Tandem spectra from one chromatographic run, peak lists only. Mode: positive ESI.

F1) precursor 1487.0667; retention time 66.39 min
mass = [1468.9852,1445.6493,1439.8418,1423.8397,1414.9816,1402.2904,1384.4370,1271.7615,1265.7346,1206.4082,1152.7347,1148.9595,913.5626,891.7108,885.5791,884.5223,879.6178,877.8866,875.6332,868.6033,865.4834,853.6429,839.3236,823.7080,756.5509,590.6838,587.7579,573.7640]
int = [94,68,39,46,29,35,29,40,43,28,55,38,27,29,100,64,80,34,31,60,38,27,34,32,33,30,33,37]

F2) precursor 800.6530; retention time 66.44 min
mass = [783.6543,782.7438,743.1616,741.6066,740.5713,726.5455,715.2618,713.6051,666.5795,617.6332,562.6245,557.3781,549.2386,548.4680,544.6594,480.7256,478.4106,414.4267,406.4407,312.1285,184.0621]
int = [2,13,1,18,2,1,2,2,3,1,4,4,2,5,6,2,2,8,2,1,100]

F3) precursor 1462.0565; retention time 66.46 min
mass = [1444.1981,1443.3228,1431.5902,1429.4193,1417.9185,1413.9921,1412.3480,1387.8185,1384.9304,1376.9684,1300.0719,1093.9755,897.4495,895.3953,885.6355,880.7795,877.6270,875.6560,873.7090,867.5001,863.6077,861.5023,843.6117,816.6266,793.9288,717.5066,603.5997,599.5884]
int = [66,11,15,21,12,16,17,25,21,74,29,22,16,16,18,11,18,65,42,15,62,100,13,14,16,20,60,33]

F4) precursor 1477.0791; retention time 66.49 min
mass = [1459.5565,1196.8065,901.6541,900.5046,899.6249,883.5863,882.8618,881.7598,878.5568,877.5161,876.5056,875.5907,874.4688,873.5516,858.5875,857.5571,856.5233,855.6007,850.6381,627.4289,604.7053,603.6670,602.5314,601.5928,600.5686,599.6656,575.6863,319.2685]
int = [3,3,9,3,5,2,2,3,7,16,78,100,14,18,2,8,2,6,2,2,6,4,18,39,6,5,2,2]

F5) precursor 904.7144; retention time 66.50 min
mass = [886.9004,886.0592,875.4689,861.9116,854.6853,846.8108,845.8361,844.8177,843.6268,817.3613,795.1245,784.9332,781.9197,763.7593,745.8663,721.6381,666.7070,649.6975,624.2656,623.5045,621.2202,592.2907,577.6486,574.7296,539.6668,520.5791,492.6012,184.0487]
int = [11,7,9,18,8,11,39,18,4,9,4,7,9,8,5,6,6,4,5,4,7,9,6,4,4,6,4,100]

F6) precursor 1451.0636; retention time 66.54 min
mass = [1433.3646,1390.6157,1218.2148,1170.7130,902.6112,878.6261,877.4860,876.6433,875.6555,874.5703,873.6537,856.4707,855.5603,852.8185,850.5869,849.5276,848.5770,847.7767,829.5469,805.0928,604.7502,603.5838,602.6357,601.5983,578.6145,576.6871,575.6241,561.9237]
int = [7,3,5,3,4,10,13,62,100,27,34,10,28,4,99,60,23,8,4,3,7,5,40,33,7,39,27,2]

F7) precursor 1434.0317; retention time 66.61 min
mass = [1416.4161,1415.3995,1410.3994,1384.9943,1376.2142,1375.3054,1373.9321,1347.7805,1192.1240,1177.8610,1152.3716,1063.6241,924.9021,899.7499,881.5510,873.9470,861.5394,859.5250,851.8131,849.6912,837.6511,814.6869,788.5320,687.2632,582.5507,579.7611,575.5953,515.5237]
int = [100,26,21,20,78,38,41,24,18,36,22,26,16,15,23,31,27,31,16,20,16,29,26,33,27,20,28,17]

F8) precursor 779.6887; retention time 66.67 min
mass = [751.2473,748.5712,734.8354,722.4048,721.2646,709.0793,670.7070,539.4590,520.6647,510.7069,475.2283,423.5188,311.2479,183.9381]
int = [52,80,58,63,75,27,100,40,62,84,38,40,54,23]

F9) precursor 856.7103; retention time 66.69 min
mass = [839.4576,838.5938,830.0609,825.7272,813.7942,810.7500,787.6787,715.6459,714.6871,698.6619,673.5182,670.0325,661.5825,632.8580,590.4136,584.5477,558.2003,517.4436,510.3763,505.3557,502.1932,496.4592,470.3461,450.2020,307.1094,186.0423,185.0624,183.9721]
int = [2,4,1,1,4,2,1,19,1,1,2,1,2,1,3,2,2,1,2,1,4,2,1,1,1,6,17,100]

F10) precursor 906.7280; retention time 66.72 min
mass = [889.8441,888.8181,879.4233,861.4348,848.6508,847.6664,846.6747,825.0483,818.8878,783.8219,765.6785,724.5883,723.6882,650.7048,642.4460,634.0312,624.6360,623.6879,594.4376,591.6135,584.4958,532.4945,520.4146,471.2742,465.2998,429.0797,355.0771,184.0759]
int = [6,29,4,4,12,43,13,7,3,9,15,3,26,7,4,8,12,5,4,6,4,4,3,3,5,19,4,100]

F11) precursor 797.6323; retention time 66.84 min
mass = [779.7192,739.6134,738.6169,737.4950,641.5875,628.7478,625.5912,624.3567,614.6746,599.6846,557.5490,551.5098,541.6013,515.5842,493.5388,467.5059,379.4378,378.4183,351.3551,322.8750,313.2789,295.3457,294.2684,287.2043,267.2712,266.1602,197.0594,184.0004]
int = [62,11,100,7,7,8,64,7,14,11,8,13,18,25,11,25,43,48,11,7,20,19,20,9,12,7,19,14]

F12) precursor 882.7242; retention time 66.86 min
mass = [866.7207,864.8704,846.9603,827.5760,823.8324,822.7935,793.7605,741.7253,710.5172,675.7441,653.3282,628.4756,626.5323,625.6274,602.7576,599.5073,575.5309,570.3754,544.5054,537.5424,478.3275,474.2401,434.1913,433.2408,285.3312,186.0366,185.0576,184.0562]
int = [4,40,10,5,33,10,7,15,4,10,6,4,9,8,11,9,6,6,4,4,5,5,5,8,6,7,37,100]

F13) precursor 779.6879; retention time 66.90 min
mass = [761.9512,761.2180,743.3064,681.6193,638.5494,633.8440,397.1522,376.3716]
int = [100,22,32,16,59,43,13,38]

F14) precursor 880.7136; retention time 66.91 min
mass = [871.5308,863.8295,862.9351,837.6493,821.6920,820.7539,739.7552,697.6801,614.5438,606.6381,604.6795,592.4974,574.3400,185.9290,184.9966,184.0177]
int = [2,1,3,2,9,3,7,4,3,1,1,6,2,1,3,100]

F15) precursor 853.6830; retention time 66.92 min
mass = [835.5612,823.8264,810.7021,795.4594,794.7111,793.8878,771.8191,768.8582,766.7307,754.9866,730.7410,712.7480,709.6440,670.7294,669.3184,650.5712,625.8082,599.5809,593.3657,587.5376,559.3866,527.5405,506.7847,467.3802,464.4158,313.2998,185.0956,183.9734]
int = [54,6,81,12,100,20,7,9,11,7,7,53,5,6,5,6,8,7,6,10,5,9,5,5,5,8,7,74]

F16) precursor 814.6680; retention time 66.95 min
mass = [799.7025,798.7921,757.6915,675.7460,633.7128,631.7224,495.4851,494.5307,478.4828,477.4801,476.4713,469.5353,424.4731,393.3932,340.3228,184.9647,183.9951]
int = [5,14,1,13,1,2,4,1,2,3,3,2,1,2,1,5,100]

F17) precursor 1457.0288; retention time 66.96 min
mass = [1440.0093,1439.2124,1438.3411,1415.5845,1396.5056,1392.0168,1176.9048,952.8800,880.6967,879.5809,878.6002,854.4993,853.6180,852.5698,851.5479,850.5101,835.5419,834.6089,606.5905,605.6743,604.5930,603.5779,602.6961,601.4249,580.4932,579.6091,578.6304,577.6558]
int = [8,13,12,7,7,8,8,6,45,45,100,37,26,72,61,7,9,10,12,10,38,18,12,16,9,7,59,23]

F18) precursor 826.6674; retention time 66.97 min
mass = [809.6969,808.8346,799.0341,788.7856,784.8833,780.8601,778.5189,777.1898,769.1405,768.3588,767.6241,766.9332,736.8069,728.5953,700.7329,684.7957,673.5098,655.7062,645.8386,643.4669,616.7082,589.6271,567.4044,516.2664,466.3504,439.4069,430.3680,184.0921]
int = [6,44,6,7,3,5,6,6,3,4,100,28,5,6,3,9,6,4,3,8,4,4,5,3,4,5,4,47]

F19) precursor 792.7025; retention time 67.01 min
mass = [775.7114,774.6183,757.7228,733.6013,694.5125,668.6843,651.6675,649.5752,646.6758,630.6613,612.6141,607.6758,603.5753,602.5867,601.7588,575.5559,574.5165,564.5281,549.5538,521.5927,520.4669,495.4527,494.4991,493.4666,492.4545,491.4417,264.3091,184.0092]
int = [100,5,12,13,3,6,7,3,5,5,11,6,68,35,9,13,8,3,4,10,8,34,32,44,32,11,5,12]

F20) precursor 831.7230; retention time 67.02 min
mass = [815.6404,814.6975,797.8636,774.6753,773.6418,745.5720,734.6063,692.4935,691.7921,690.6859,689.7592,649.6188,647.6309,605.6680,603.6597,602.5107,579.6802,578.6887,576.8309,575.7852,549.5614,548.4276,504.4426,355.0925,281.0151,186.0153,185.0217,184.0127]
int = [5,12,1,2,4,3,1,2,100,7,4,2,13,2,2,2,2,3,1,2,2,2,1,4,2,3,8,36]

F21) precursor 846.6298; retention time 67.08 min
mass = [830.3843,829.6960,828.9912,819.1941,805.8395,802.4205,798.8578,790.4678,788.4420,776.6188,774.6001,760.6324,722.6354,679.3417,663.8752,662.6144,661.7872,651.4365,620.8359,594.3416,593.2230,592.5814,568.6045,522.0115,508.1854,505.2089,478.3394,406.7233]
int = [27,34,100,22,22,53,31,21,32,31,39,30,77,21,25,20,25,20,30,73,28,39,50,81,24,41,45,33]

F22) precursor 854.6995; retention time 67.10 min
mass = [838.7123,837.9618,836.9635,796.6853,615.4401,589.4473,184.9983,183.9849]
int = [1,3,1,2,1,3,12,100]

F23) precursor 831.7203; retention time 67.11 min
mass = [813.9414,795.2870,780.1218,705.0016,699.5243,690.7560,690.1157,688.7303,649.2085,635.4258,625.6156,619.5209,603.3688,591.6479,579.4821,578.3353,577.3787,576.5383,575.6359,559.7942,549.3073,511.6128,495.4238,253.0629,208.0191,186.0930,185.1697,184.1407]
int = [17,7,10,5,23,18,12,11,7,8,23,10,5,4,26,6,9,20,29,8,11,4,14,6,5,17,20,100]

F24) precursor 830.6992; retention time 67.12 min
mass = [813.5072,812.8208,811.2104,772.8813,759.4727,753.6229,733.4661,718.6229,703.7073,689.7742,663.7010,662.6520,649.2433,602.5729,592.5897,578.8668,575.6841,574.5763,573.4855,571.4641,547.2928,521.5924,461.6969,379.2254,325.0281,186.0729,185.2370,184.0232]
int = [19,30,8,11,10,12,18,10,7,26,10,7,14,6,17,12,21,23,35,8,12,5,7,6,9,16,7,100]

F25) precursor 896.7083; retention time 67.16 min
mass = [887.8717,879.0093,877.7302,868.8258,837.7272,836.5894,834.1824,810.1023,809.4790,798.7378,713.7944,711.6932,689.8203,682.6992,628.8141,618.6671,615.5952,613.5280,612.7159,601.5005,600.4390,591.7029,528.5205,504.4359,492.8238,387.1524,305.0657,184.0349]
int = [15,57,16,12,48,10,12,12,11,20,13,16,16,12,13,12,36,25,15,18,15,40,11,14,25,13,12,100]

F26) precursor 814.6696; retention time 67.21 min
mass = [798.8662,797.7516,626.5979,542.5240,541.6119,477.4978,476.4427,468.4564,467.4492,452.5099,424.4045,423.3989,393.3275,392.3304,390.2957,365.4120,364.3516,340.2885,339.3945,185.1260,184.0158]
int = [6,35,1,2,2,18,15,5,5,1,4,4,6,14,2,2,4,2,3,2,100]

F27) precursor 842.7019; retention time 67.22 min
mass = [832.1499,827.8044,825.8099,824.9142,824.2511,786.6365,783.5219,770.2279,719.6779,659.5565,602.6844,600.4901,599.4678,597.5876,594.2942,592.6776,587.5286,586.6678,578.7009,564.7167,559.5682,557.4090,544.3718,464.5155,444.2862,215.1546,185.0854,184.0209]
int = [2,2,5,4,3,2,5,2,2,4,3,2,2,2,2,2,2,5,2,2,2,2,2,5,2,3,2,100]

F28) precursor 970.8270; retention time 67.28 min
mass = [968.1521,954.0316,952.9751,952.1643,935.0222,934.0404,924.9257,914.7504,911.8121,910.9281,907.7195,859.1697,851.7197,849.8695,786.0208,704.8235,688.3580,646.8770,604.2963,575.4482,574.6334,572.4919,560.4053,554.6126,509.5899,460.4341,388.1353,318.0371]
int = [17,75,100,95,70,16,28,16,56,42,14,17,26,14,15,18,20,22,14,22,52,54,19,18,15,15,15,14]

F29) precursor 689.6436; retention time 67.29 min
mass = [689.6434,672.6435,671.6987,670.7654,615.6493,597.7251,433.4019,415.4738,405.4135,377.3556,359.3765,351.3927,350.3597,349.3644,339.3046,333.3538,321.3101,265.2980,247.2619,239.1969]
int = [100,1,3,1,3,1,6,1,2,15,3,1,1,3,1,1,1,4,1,2]

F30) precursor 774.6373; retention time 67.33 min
mass = [757.8817,756.6615,738.4426,731.6228,729.0686,714.4612,596.0869,576.6356,546.6086,536.4846,472.3774,432.6742,184.0003]
int = [4,8,3,5,3,1,1,4,4,4,4,2,100]

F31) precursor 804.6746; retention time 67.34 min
mass = [802.4658,799.4983,787.0261,777.3335,774.8776,773.4203,768.4805,746.5968,724.4812,701.3320,653.7889,621.5951,558.3672,552.4050,549.3156,548.5813,544.6115,395.1704,381.4010,368.3398,292.1094,222.0011,186.1293,185.0585,184.0363]
int = [4,3,28,13,9,13,5,14,4,15,4,16,7,12,8,14,7,4,6,3,4,4,19,42,100]

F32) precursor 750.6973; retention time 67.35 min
mass = [715.6617,451.4149,390.2788,387.2880,361.2724,356.3516,339.2885,338.3403,320.3310,266.2853,186.0774,185.0767,184.0730,135.1167,133.1010,129.0537,124.9997,121.1016,119.0857,95.0854,93.0699]
int = [2,3,2,4,2,1,4,2,1,1,11,24,100,1,1,1,3,1,2,2,1]

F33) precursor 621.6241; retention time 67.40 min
mass = [603.5986,565.3314,534.1978,509.3186,433.1812,381.4126,377.1711,365.3749,356.8243,353.3345,347.3554,335.3246,309.3017,297.2581,295.1553,291.2309,281.2198,239.1898,225.1655,211.2025,197.2086,183.1301,169.1878,155.2005,141.0619,137.0698,127.0923,113.0539]
int = [28,13,10,9,26,30,7,73,8,30,65,7,100,42,15,30,65,24,59,30,47,48,40,48,34,9,18,12]

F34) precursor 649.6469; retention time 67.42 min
mass = [631.4664,443.4271,442.3604,393.4229,392.4021,391.4537,375.4091,374.4059,373.3773,335.3722,332.4026,305.2862,298.3312,293.3543,292.3517,276.2843,248.2349,240.2645,234.2879,221.2147,219.2452,206.2426,179.1151,165.1474,163.1656,152.0874,149.0706,135.0802]
int = [5,2,3,75,100,31,37,38,18,3,2,3,4,4,2,2,6,3,6,3,2,2,3,2,2,3,4,2]

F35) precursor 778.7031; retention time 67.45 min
mass = [654.6148,634.5272,603.5349,589.5186,575.5045,561.4838,533.4489,507.4404,493.4249,479.4089,465.3928,265.2528,251.2383,247.2417,186.0774,185.0769,184.0731,155.1427,149.1328,141.1279,135.1168,124.9999,123.1167,121.1012,111.1166,109.1013,97.1012,95.0856]
int = [6,2,7,12,2,2,1,3,13,29,3,5,2,2,8,21,100,3,2,2,3,2,3,3,2,4,2,6]

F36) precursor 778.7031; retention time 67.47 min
mass = [775.7382,761.8558,760.9774,735.5476,680.9169,678.8152,654.7264,641.3926,634.5160,617.6523,603.5605,589.5544,575.5656,565.7948,561.6216,535.4957,521.5530,507.4854,506.4566,493.5521,481.5758,480.1129,479.4610,465.5294,451.4514,392.3990,185.1309,184.0114]
int = [2,35,9,2,2,2,60,2,2,13,44,50,9,2,12,2,7,17,2,39,7,2,100,12,3,2,2,18]

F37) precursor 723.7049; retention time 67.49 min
mass = [714.5679,707.4199,705.5061,700.9490,694.8274,688.4279,680.5372,679.5111,665.8528,639.6616,625.5992,620.2580,610.8563,600.6083,599.6760,577.4811,551.3259,503.4136,472.2332,468.3839,466.7398,384.9998,331.3401,327.1744,325.2407,321.3360,227.0908,189.1707]
int = [20,5,19,10,12,4,8,14,7,9,5,11,5,8,100,13,8,4,4,7,6,7,5,25,5,7,4,5]

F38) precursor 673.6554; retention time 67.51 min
mass = [655.6713,637.6744,417.3845,391.3848,373.3653,363.3155,335.3007,323.2789,321.2292,317.2895,307.3199,303.2734,293.2405,291.2796,289.2349,279.2191,275.2318,265.1942,261.3138,247.1834,233.1825,219.1529,205.1678,193.0924,179.1001,165.1570,163.1395,149.0575]
int = [16,4,5,100,52,3,4,5,4,3,4,4,2,2,3,2,3,4,4,5,3,2,3,3,3,2,2,3]

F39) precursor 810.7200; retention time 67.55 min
mass = [627.5287,605.5333,595.4860,550.8143,505.0761,496.4605,463.7442,264.2681,264.1950,230.2600,207.9953,184.0727,155.9046,152.8273,150.8702,146.9818]
int = [11,7,5,5,4,5,5,9,4,5,8,100,4,4,5,25]

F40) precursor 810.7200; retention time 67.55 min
mass = [793.8564,785.1128,778.4008,769.6201,766.6733,751.6726,712.9292,647.5920,638.9199,630.8217,627.6031,610.6924,581.4661,570.5001,555.6284,542.3954,530.5952,528.5785,502.5393,364.4042,341.3694,175.0488]
int = [8,11,6,3,18,100,6,10,7,24,26,21,10,8,11,4,15,12,6,10,7,7]

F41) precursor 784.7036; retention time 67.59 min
mass = [784.7070,782.2905,767.5759,766.8262,756.4569,755.5563,737.6001,726.8457,725.5635,696.7219,639.8001,612.5610,604.5161,598.6936,584.6443,528.6204,518.7368,515.5342,504.2708,502.4613,500.5096,488.3897,487.4783,486.0276,473.2382,439.3034,366.3998,276.9439]
int = [100,9,3,34,2,6,3,4,17,2,8,2,4,2,4,3,5,4,4,23,3,4,7,5,3,3,8,2]

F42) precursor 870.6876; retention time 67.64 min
mass = [861.7333,852.9097,852.0621,842.9460,840.1178,828.8019,812.0237,783.8030,746.7445,742.7474,724.7972,671.6123,643.8452,627.9614,614.6401,589.4132,586.6592,564.6137,545.2830,505.2419,503.1597,490.1422,489.2296,488.1993,462.2393,371.4510,244.0396,184.0147]
int = [7,13,19,11,19,8,10,8,100,14,12,11,8,8,21,8,9,8,10,7,17,15,7,8,14,7,10,34]

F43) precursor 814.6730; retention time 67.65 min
mass = [811.1896,800.2815,796.7444,791.2798,787.3647,784.6285,769.9509,756.6462,756.0352,754.9469,691.7755,640.4756,600.6823,585.7244,574.5547,558.5514,545.6693,503.2359,492.4372,475.7921,442.3789,419.6815,184.0382]
int = [10,13,100,10,30,18,21,30,18,33,18,15,94,44,37,24,21,26,22,15,8,20,20]

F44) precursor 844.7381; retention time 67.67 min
mass = [827.6707,826.7260,789.6578,786.8865,785.7494,747.6232,721.4932,720.5291,686.8422,647.5638,641.0283,616.6586,602.7354,593.4531,589.4471,588.5266,562.8665,547.3128,528.6510,520.6002,506.6674,504.1544,502.6521,491.5503,475.4402,378.3441,231.1617,184.0719]
int = [36,78,11,10,53,14,6,52,8,18,26,10,5,34,8,100,17,25,8,29,6,5,13,17,18,7,8,65]

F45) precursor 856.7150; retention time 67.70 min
mass = [839.6495,798.8291,716.7858,674.8699,593.6637,185.0508,184.0075]
int = [1,1,3,1,2,13,100]

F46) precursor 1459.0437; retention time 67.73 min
mass = [1441.1575,1438.5586,1430.6508,1423.2358,1299.0449,1287.3287,1277.3363,1189.1045,1043.9048,1032.0582,881.6378,880.6329,879.7076,868.4760,854.6112,853.6801,852.5717,851.4965,812.7716,723.5627,714.4282,608.5592,607.7085,606.5829,605.6377,604.7411,579.6422,578.6476]
int = [66,16,14,24,12,13,11,13,11,15,100,74,28,11,60,43,53,14,14,11,11,19,12,12,33,14,33,23]

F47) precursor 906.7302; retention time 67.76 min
mass = [889.7554,889.0024,888.2177,864.6782,863.7524,848.8546,847.8123,847.0573,845.0782,765.9114,723.7290,721.6642,699.8247,650.6140,649.6481,635.8604,633.6270,625.6709,620.5680,607.5922,592.5592,574.2359,554.4064,522.5378,345.3117,311.3289,283.3017,183.9825]
int = [5,8,3,2,6,6,46,9,2,6,10,3,1,3,4,1,2,3,2,4,7,2,1,1,1,3,3,100]

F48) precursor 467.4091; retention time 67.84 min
mass = [450.3419,449.4481,239.2297,221.2542,211.1755,183.0846,165.1928,155.1028,151.1147,139.0733,137.0856,125.0735,123.1287,109.1175,97.1055]
int = [3,5,100,12,32,21,7,85,5,3,24,10,14,17,5]

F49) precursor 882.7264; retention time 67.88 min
mass = [864.8828,864.0515,852.5630,850.9855,846.9806,839.8309,825.1227,823.6287,822.6387,780.5433,741.5519,697.7515,675.6378,653.6182,625.4460,616.6027,600.5753,564.0590,555.2960,516.4268,508.3743,492.4595,419.2384,331.2567,306.1019,293.3037,185.1711,184.0715]
int = [12,22,6,6,13,17,6,39,43,6,6,7,8,8,22,8,12,7,14,7,5,5,6,7,5,7,10,100]

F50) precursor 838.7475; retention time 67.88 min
mass = [779.6001,773.5386,761.5145,758.5472,655.6187,654.6136,633.6185,513.1983,471.9465,413.9199,369.2030,355.4152,354.7504,331.9422,308.0665,255.1777,254.7715,236.1334,218.0666,207.9976,185.0763,184.0729,182.8810,146.9816,123.1586,118.9567]
int = [63,12,6,4,81,6,20,4,4,4,4,5,4,4,4,4,4,5,5,8,5,100,4,41,4,4]

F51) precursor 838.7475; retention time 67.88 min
mass = [822.5123,821.8116,821.0071,810.7115,802.6631,795.7264,780.8563,779.7307,778.6558,751.6404,740.3723,738.6559,714.9004,704.5902,692.8478,675.9536,658.9689,637.5887,633.8235,628.6112,553.2798,535.6938,524.6155,521.3132,517.6272,492.3559,488.5814,400.4407]
int = [7,3,15,3,3,2,10,100,7,3,2,1,6,4,5,4,5,2,1,2,2,3,4,1,1,2,2,2]

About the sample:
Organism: Homo sapiens
Acquired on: LTQ Orbitrap Velos
Extract: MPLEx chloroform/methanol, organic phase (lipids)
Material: cultured lung cells, lipid extract
Method: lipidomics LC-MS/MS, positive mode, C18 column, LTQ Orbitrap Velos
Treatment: pandemic H1N1 influenza virus (Cal04)
Strain: Calu-3
Time: 12 h
Project: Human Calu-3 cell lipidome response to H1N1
